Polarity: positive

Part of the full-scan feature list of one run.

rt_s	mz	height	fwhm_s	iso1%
280	111.520	7.1e0	12	-
280	207.066	6.1e0	6	-
281	667.194	1.6e1	3	-
281	114.968	1.1e1	11	-
281	333.019	5.1e0	4	-
282	316.046	9.1e0	5	-
283	754.247	1.6e1	2	-
283	110.014	1.1e1	4	-
283	515.146	7.1e0	5	-
283	371.154	6.1e0	3	-
284	141.958	3.8e1	8	-
285	182.987	1.4e1	4	-
285	100.507	1.3e1	4	-
286	344.254	2.8e1	4	-
286	577.152	4.3e1	8	-
286	141.961	3.8e1	4	-
286	111.985	1.9e1	8	-
286	373.139	6.9e0	3	-
288	158.006	1.6e1	9	-
288	100.512	1.0e1	13	-
289	758.015	1.9e1	3	-
290	334.984	1.5e1	5	-
290	165.055	2.6e1	3	-
290	813.181	2.5e1	5	-
291	809.159	2.6e1	4	-
291	776.651	2.3e1	4	-
291	1624.315	2.7e1	3	-
291	678.089	2.5e1	5	-
291	648.082	2.4e1	3	-
291	764.204	1.7e1	4	-
291	624.288	1.2e1	6	-
292	414.059	2.3e1	6	-
292	1513.416	2.0e1	3	-
292	1564.334	3.8e1	4	-
292	1511.429	3.5e1	3	-
292	798.651	2.1e1	3	-
292	790.193	1.2e1	5	-
292	825.629	5.2e0	3	-
293	648.069	3.8e1	2	-
293	771.879	1.5e1	3	-
